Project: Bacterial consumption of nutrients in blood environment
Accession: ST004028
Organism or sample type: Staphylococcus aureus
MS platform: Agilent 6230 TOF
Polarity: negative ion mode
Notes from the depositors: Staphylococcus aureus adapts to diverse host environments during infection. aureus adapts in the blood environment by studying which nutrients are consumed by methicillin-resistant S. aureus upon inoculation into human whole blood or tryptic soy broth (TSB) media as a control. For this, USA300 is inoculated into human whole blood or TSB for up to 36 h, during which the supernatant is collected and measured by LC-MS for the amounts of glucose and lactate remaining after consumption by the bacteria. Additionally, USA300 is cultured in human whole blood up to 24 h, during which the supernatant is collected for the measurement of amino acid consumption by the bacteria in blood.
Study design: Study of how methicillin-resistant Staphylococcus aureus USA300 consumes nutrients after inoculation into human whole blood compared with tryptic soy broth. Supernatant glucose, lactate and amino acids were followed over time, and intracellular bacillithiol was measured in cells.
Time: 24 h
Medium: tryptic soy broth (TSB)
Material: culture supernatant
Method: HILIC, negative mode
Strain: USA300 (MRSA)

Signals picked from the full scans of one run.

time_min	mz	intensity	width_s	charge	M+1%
1.92	593.186	1.7e4	11	-	-
1.92	454.117	1.6e4	9	-	-
1.92	146.922	1.4e4	11	-	-
1.92	642.971	1.3e4	11	-	-
1.92	267.056	1.3e4	8	-	-
1.92	271.993	1.2e4	11	-	-
1.92	557.139	1.0e4	9	-	-
1.92	350.105	9.2e3	7	-	-
1.92	116.926	8.2e3	11	-	-
1.92	185.053	7.0e3	8	-	-
1.92	723.277	6.8e3	8	-	-
1.92	240.999	5.9e3	11	-	-
1.92	612.193	5.3e3	8	-	-
1.94	647.063	3.5e4	8	-	-
1.94	683.287	1.8e4	7	-	-
1.94	523.013	1.6e4	11	-	-
1.94	366.060	1.3e4	6	-	-
1.94	365.046	1.1e4	10	-	-
1.94	220.000	1.1e4	6	-	-
1.94	623.196	1.0e4	9	-	-
1.94	234.987	8.4e3	9	-	-
1.94	656.212	8.4e3	13	-	-
1.94	463.088	8.2e3	10	-	-
1.94	473.097	8.1e3	7	-	-
1.94	681.249	7.4e3	11	-	-
1.94	644.164	6.9e3	7	-	-
1.94	113.934	5.4e3	12	-	-
1.96	510.088	2.5e4	10	-	-
1.96	621.181	2.1e4	10	1	32
1.96	567.146	2.0e4	8	-	-
1.96	889.069	1.6e4	12	1	35
1.96	395.128	1.4e4	11	-	-
1.96	381.017	1.3e4	6	-	-
1.96	1056.960	1.3e4	16	-	-
1.96	285.048	1.1e4	10	-	-
1.96	1003.295	9.0e3	6	1	55
1.96	137.968	7.5e3	12	-	-
1.96	415.076	7.0e3	9	-	-
1.96	416.102	6.8e3	10	-	-
1.96	791.093	6.5e3	9	-	-
1.96	555.268	6.2e3	4	-	-
1.96	1107.006	5.8e3	10	-	-
1.96	569.161	5.7e3	7	-	-
1.97	1125.340	4.2e4	9	1	57
1.97	388.064	3.5e4	15	-	-
1.97	517.132	2.3e4	10	1	24
1.97	114.933	2.2e4	14	-	-
1.97	445.156	2.1e4	6	-	-
1.97	602.197	1.8e4	13	1	33
1.97	1027.363	1.8e4	8	1	43
1.97	455.088	1.8e4	12	-	-
1.97	344.086	1.7e4	10	-	-
1.97	554.176	1.5e4	10	-	-
1.97	383.050	1.4e4	6	-	-
1.97	543.140	9.5e3	10	-	-
1.97	323.062	9.4e3	9	-	-
1.97	541.251	7.2e3	8	-	-
1.97	626.217	6.1e3	8	-	-
1.97	663.226	6.1e3	7	-	-
1.97	590.178	5.7e3	8	-	-
1.97	639.192	5.5e3	8	-	-
1.99	329.012	2.7e4	8	-	-
1.99	669.271	1.5e4	7	-	-
1.99	251.043	1.4e4	8	-	-
1.99	385.064	7.5e3	7	-	-
1.99	197.894	7.5e3	13	-	-
1.99	321.021	5.8e3	5	-	-
2.01	431.141	1.4e4	8	-	-
2.01	891.386	1.1e4	11	1	52
2.01	252.950	7.4e3	8	-	-
2.01	225.062	6.0e3	9	-	-
2.02	282.961	4.3e4	12	-	-
2.02	187.000	2.5e4	49	-	-
2.02	747.129	2.4e4	13	1	28
2.02	987.046	2.3e4	14	1	27
2.02	212.910	1.5e4	15	-	-
2.02	184.984	1.5e4	13	-	-
2.02	433.006	5.4e3	11	-	-
2.04	527.173	2.2e4	14	1	31
2.04	1085.024	1.7e4	14	1	27
2.04	469.100	1.1e4	13	-	-
2.06	380.939	1.4e4	12	-	-
2.06	466.063	1.3e4	10	1	20
2.06	368.086	1.0e4	11	-	-
2.06	666.233	6.3e3	14	-	-
2.06	1183.002	5.9e3	11	-	-
2.07	453.137	3.2e4	11	1	21
2.07	530.979	2.1e4	14	-	-
2.07	582.184	1.8e4	23	1	33
2.07	965.064	1.4e4	12	-	-
2.07	725.241	1.1e4	16	1	39
2.07	748.916	5.5e3	13	-	-
2.09	442.086	3.5e4	18	-	-
2.09	606.975	7.2e3	11	-	-
2.11	628.956	3.5e4	13	1	15
2.11	566.220	1.0e4	13	-	-
2.12	250.971	3.8e4	12	-	-
2.12	846.895	6.6e3	12	-	-
2.12	726.933	6.2e3	9	-	-
2.14	152.995	1.6e4	11	-	-
2.14	348.950	8.1e3	15	-	-
2.16	571.130	1.2e4	24	-	-
2.19	1038.009	5.6e3	17	-	-
2.21	392.904	2.7e4	33	-	-
2.21	608.835	2.4e4	32	-	-
2.21	483.146	1.4e4	25	1	22
2.21	468.156	6.2e3	14	-	-
2.22	62.965	7.9e3	45	-	-
2.22	783.067	5.3e3	13	-	-
2.22	985.956	5.3e3	13	-	-
2.24	550.083	4.3e4	13	-	-
2.24	768.018	2.0e4	12	-	-
2.24	513.157	1.7e4	17	1	24
2.24	670.041	1.4e4	12	-	-
2.24	496.862	6.3e3	33	-	-
2.26	467.154	2.9e4	13	-	-
2.26	586.853	2.0e4	28	-	-
2.26	565.132	1.7e4	16	1	23
2.26	195.950	1.6e4	42	-	-
2.26	788.192	1.3e4	10	1	36
2.26	1126.084	8.5e3	12	1	31
2.26	354.124	7.2e3	15	-	-
2.27	908.150	2.6e4	10	1	34
2.27	810.172	1.7e4	10	1	28
2.27	1006.127	1.2e4	10	1	38
2.27	648.061	1.1e4	13	-	-
2.29	421.005	6.7e3	25	-	-
2.29	1037.998	5.4e3	29	-	-
2.31	624.192	1.3e4	21	1	32
2.31	513.822	1.0e4	35	-	-
2.31	839.092	8.1e3	15	-	-
2.31	224.866	5.6e3	5	-	-
2.31	596.193	5.3e3	21	-	-
2.32	621.157	2.9e4	13	1	33
2.32	496.074	9.6e3	13	-	-
2.32	398.095	8.7e3	22	-	-
2.32	308.940	5.8e3	42	-	-
2.32	428.100	5.3e3	10	-	-
2.34	523.180	2.4e4	13	1	52
2.34	1021.648	7.1e3	7	-	-
2.34	395.191	6.9e3	11	-	-
2.34	741.117	6.6e3	14	-	-
2.36	809.082	4.1e4	10	1	24
2.36	711.106	2.0e4	10	1	30
2.36	907.059	1.6e4	10	-	-
2.36	689.126	1.2e4	10	-	-
2.36	608.195	1.1e4	13	1	31
2.36	1124.995	7.5e3	12	-	-
2.36	439.123	6.8e3	13	-	-
2.37	929.042	8.9e3	11	-	-
2.37	537.098	7.5e3	12	-	-
2.39	733.147	2.0e4	15	-	-
2.39	635.170	1.7e4	19	-	-
2.39	1027.017	1.2e4	12	1	28
2.39	612.800	9.1e3	32	-	-
2.41	971.169	1.6e4	21	1	39
2.41	384.080	1.4e4	25	1	19
2.41	1135.338	1.4e4	14	1	49
2.41	1015.378	8.1e3	12	1	52
2.41	611.799	8.0e3	31	-	-
2.41	391.904	8.0e3	36	-	-
2.41	851.211	5.5e3	21	1	42
2.41	730.781	5.3e3	36	-	-
2.42	819.424	4.2e4	13	1	44
2.42	543.135	7.0e3	20	1	30
2.44	482.058	1.3e4	24	-	-
2.44	651.097	7.0e3	36	1	32
2.44	734.153	5.5e3	20	-	-
2.44	1069.145	5.4e3	21	1	45
2.46	826.771	1.8e4	29	-	-
2.46	514.829	1.3e4	35	-	-
2.46	655.231	1.2e4	8	-	-
2.47	414.872	1.2e4	36	-	-
2.47	583.198	1.1e4	19	-	-
2.47	867.194	9.2e3	14	1	31
2.47	652.222	8.5e3	17	1	53
2.47	1037.366	7.8e3	13	-	-
2.47	636.174	5.8e3	26	1	37
2.47	1063.149	5.1e3	12	-	-
2.49	649.259	3.3e4	14	1	32
2.49	747.236	2.5e4	13	1	32
2.49	453.137	1.6e4	12	1	25
2.49	510.160	1.5e4	18	-	-
2.49	873.192	1.5e4	21	1	37
2.49	632.788	1.1e4	29	-	-
2.49	551.118	1.1e4	11	1	25
2.49	766.792	6.1e3	26	-	-
2.49	1091.127	5.6e3	18	-	-
2.49	416.861	5.6e3	36	-	-
2.49	845.215	5.3e3	14	-	-
2.51	512.070	1.0e4	18	-	-
2.51	318.885	9.8e3	40	-	-
2.52	965.172	8.7e3	14	-	-
2.52	468.043	6.6e3	26	-	-
2.54	335.961	2.0e4	27	-	-
2.54	668.815	1.7e4	20	-	-
2.54	717.803	1.2e4	26	-	-
2.54	619.827	1.1e4	19	-	-
2.54	729.785	5.2e3	15	-	-
2.56	414.091	2.4e4	18	1	21
2.56	469.100	1.3e4	38	-	-
2.56	540.173	6.0e3	11	-	-
2.56	873.903	5.9e3	16	-	-
2.56	753.943	5.3e3	10	-	-
2.59	655.967	1.7e4	17	1	18
2.59	143.977	1.0e4	78	-	-
2.59	432.856	1.0e4	43	-	-
2.59	777.783	9.1e3	18	-	-
2.59	946.729	7.8e3	22	-	-
2.59	429.033	6.1e3	10	-	-
2.59	235.947	5.5e3	22	-	-
2.59	1071.418	5.4e3	23	-	-
2.59	775.925	5.2e3	16	-	-
2.61	536.008	1.7e4	18	-	-
2.61	334.879	1.7e4	50	-	-
2.62	364.944	2.6e4	36	-	-
2.62	1115.949	2.0e4	32	1	28
2.62	294.871	1.2e4	19	-	-
2.62	557.991	1.1e4	16	-	-
2.64	614.206	3.6e4	16	1	27
2.64	423.160	3.4e4	23	-	-
2.64	1017.971	3.2e4	60	1	26
2.64	638.207	2.2e4	14	1	40
2.64	352.889	1.7e4	31	-	-
2.64	848.752	1.6e4	26	-	-
2.64	685.243	1.4e4	14	1	42
2.64	701.049	1.1e4	17	-	-
2.64	98.973	1.1e4	81	-	-
2.64	410.150	8.4e3	21	-	-
2.64	679.806	8.3e3	19	-	-
2.64	291.048	7.2e3	14	-	-
2.64	540.166	6.9e3	16	-	-
2.64	238.918	6.7e3	25	-	-
2.64	748.375	5.6e3	14	-	-
2.66	581.091	8.3e3	19	-	-
2.66	1037.981	5.6e3	19	-	-
2.66	478.064	5.4e3	16	-	-
2.67	314.904	3.9e4	64	-	-
2.67	229.045	1.9e4	10	-	-
2.67	224.865	1.9e4	23	-	-
2.69	159.964	3.7e4	48	-	-
2.69	266.967	3.6e4	23	-	-
2.69	409.144	3.6e4	22	-	-
2.69	437.175	1.7e4	20	-	-
2.69	272.923	1.2e4	23	-	-
2.69	242.077	1.0e4	17	-	-
2.69	553.122	9.2e3	38	-	-
2.69	239.074	8.5e3	13	-	-
2.69	941.314	7.6e3	19	1	58
2.69	985.896	7.2e3	13	-	-
2.69	564.207	6.5e3	12	-	-
2.69	363.121	6.4e3	10	-	-
2.69	603.073	6.1e3	20	-	-
2.69	254.977	5.5e3	20	-	-
2.69	1105.855	5.3e3	17	-	-
2.71	550.024	2.5e4	16	1	16
2.71	254.912	1.8e4	25	-	-
2.71	268.988	1.6e4	20	-	-
2.71	568.200	1.4e4	15	-	-
2.71	301.058	8.0e3	53	-	-
2.71	380.085	7.8e3	15	-	-
2.71	231.043	6.5e3	15	-	-
2.72	572.005	4.1e4	18	1	18
2.72	278.036	6.1e3	21	-	-
2.74	355.073	4.2e4	20	-	-
2.74	1056.967	3.2e4	28	-	-
2.74	166.972	2.9e4	44	-	-
2.74	789.941	1.9e4	18	1	17
2.74	887.919	1.6e4	17	1	23
2.74	1158.987	1.6e4	33	1	35
2.74	168.987	1.5e4	47	-	-
2.74	395.127	1.4e4	22	-	-
2.74	612.158	1.4e4	20	1	35
2.74	197.894	1.3e4	30	-	-
2.74	424.158	9.5e3	16	-	-
2.74	522.091	8.5e3	18	-	-
2.74	498.056	6.6e3	16	-	-
2.76	1009.161	9.3e3	15	-	-
2.76	337.054	7.5e3	18	-	-
2.76	171.009	6.9e3	96	-	-
2.76	665.162	6.3e3	16	-	-
2.76	808.356	5.4e3	17	-	-
2.76	225.002	5.1e3	14	-	-
2.77	424.110	1.7e4	18	-	-
2.77	1057.926	1.1e4	7	-	-
2.77	523.088	9.9e3	14	-	-
2.77	1031.144	9.5e3	14	1	44
2.77	1129.120	8.6e3	15	1	43
2.79	595.272	3.0e4	13	1	36
2.79	400.076	2.5e4	19	-	-
2.79	911.184	2.3e4	14	1	37
2.79	133.923	2.3e4	74	-	-
2.79	813.210	1.9e4	14	1	40
2.79	474.030	1.4e4	17	1	19
2.79	691.965	1.2e4	17	1	23
2.79	426.106	1.1e4	10	-	-
2.79	1057.962	9.3e3	10	-	-
2.79	625.223	7.5e3	16	-	-
2.79	1007.878	7.2e3	16	-	-
2.79	715.232	6.9e3	14	-	-
2.79	240.997	6.9e3	26	-	-
2.79	174.946	6.8e3	36	-	-
2.79	791.228	6.0e3	17	-	-
2.79	499.129	5.2e3	16	-	-
2.81	146.923	2.2e4	74	-	-
2.81	114.933	2.2e4	49	-	-
2.81	750.776	1.9e4	29	-	-
2.81	393.074	1.1e4	11	-	-
2.81	454.048	1.1e4	18	-	-
2.81	356.073	1.0e4	20	-	-
2.81	455.101	9.0e3	8	-	-
2.81	513.191	8.0e3	15	-	-
2.81	909.902	7.2e3	17	-	-
2.81	376.053	7.1e3	19	-	-
2.81	401.084	5.8e3	10	-	-
2.82	277.033	1.5e4	24	-	-
2.82	593.988	7.4e3	15	-	-
2.82	933.168	6.2e3	13	-	-
2.84	238.987	3.8e4	98	-	-
2.84	1055.893	2.9e4	46	-	-
2.84	1053.876	8.1e3	31	-	-
2.84	278.042	6.2e3	16	-	-
2.84	138.974	5.2e3	35	-	-
2.86	115.920	3.9e4	75	-	-
2.86	370.044	2.5e4	14	-	-
2.86	294.065	1.6e4	19	-	-
2.86	385.134	1.6e4	18	-	-
2.86	485.123	1.2e4	26	-	-
2.86	426.159	8.3e3	18	-	-
2.86	388.065	8.2e3	22	-	-
2.86	495.089	6.9e3	15	-	-
2.86	524.170	6.8e3	11	-	-
2.86	365.048	6.6e3	11	-	-
2.86	263.015	6.3e3	17	-	-
2.86	1067.929	6.1e3	70	-	-
2.87	292.069	4.5e4	17	-	-
2.87	532.840	4.1e4	34	-	-
2.87	312.059	1.0e4	13	-	-
2.87	409.075	7.1e3	14	-	-
2.87	568.265	6.0e3	16	-	-
2.89	652.799	2.2e4	26	-	-
2.89	406.076	1.7e4	26	1	25
2.89	554.178	1.2e4	23	-	-
2.89	130.928	1.1e4	60	-	-
2.89	250.057	9.6e3	13	-	-
2.89	772.758	8.0e3	27	-	-
2.91	142.928	2.9e4	76	-	-
2.91	395.060	1.5e4	21	-	-
2.91	336.887	1.4e4	64	-	-
2.91	234.034	1.3e4	6	-	-
2.91	674.780	8.7e3	39	-	-
2.91	231.932	7.6e3	98	-	-
2.91	252.910	7.6e3	13	-	-
2.91	125.928	6.2e3	81	-	-
2.92	765.211	3.6e4	14	1	29
2.92	434.863	2.1e4	44	-	-
2.92	554.822	1.7e4	36	-	-
2.92	709.243	1.6e4	15	1	41
2.92	1005.127	8.8e3	15	-	-
2.92	248.053	8.4e3	7	-	-
2.92	515.132	6.9e3	19	-	-
2.92	1103.106	6.1e3	16	-	-
2.92	983.134	5.8e3	5	-	-
2.94	271.990	2.2e4	44	-	-
2.94	246.064	2.1e4	11	-	-
2.94	216.927	2.0e4	67	-	-
2.94	611.265	2.0e4	11	1	34
2.94	885.169	1.6e4	16	1	35
2.94	279.047	1.5e4	10	-	-
2.94	83.975	1.4e4	65	-	-
2.94	1057.901	1.2e4	38	-	-
2.94	373.056	7.6e3	15	-	-
2.94	165.024	7.2e3	12	-	-
2.94	295.062	6.0e3	12	-	-
2.96	124.997	1.2e4	72	-	-
2.96	154.966	1.1e4	95	-	-
2.96	689.215	9.8e3	18	-	-
2.96	371.116	6.7e3	25	-	-
2.96	1038.000	5.7e3	7	-	-
2.97	787.193	2.1e4	16	1	33
2.97	809.174	6.1e3	17	-	-
2.97	486.146	5.1e3	7	-	-
2.99	456.845	1.1e4	51	-	-
2.99	907.149	9.0e3	14	-	-
2.99	526.132	8.7e3	20	-	-
2.99	184.984	7.8e3	26	-	-
2.99	504.148	6.7e3	23	-	-
2.99	418.004	6.4e3	10	-	-
2.99	295.014	6.4e3	12	-	-
2.99	516.140	6.3e3	15	-	-
2.99	314.053	5.8e3	24	-	-
2.99	627.216	5.2e3	8	-	-
2.99	445.094	5.1e3	14	-	-
2.99	232.940	5.1e3	17	-	-
3.01	124.954	1.2e4	88	-	-
3.01	580.200	1.1e4	17	1	51
3.01	396.035	7.0e3	5	-	-
3.01	914.305	6.4e3	9	1	59
3.01	553.121	6.0e3	11	-	-
3.02	81.978	3.7e4	69	-	-
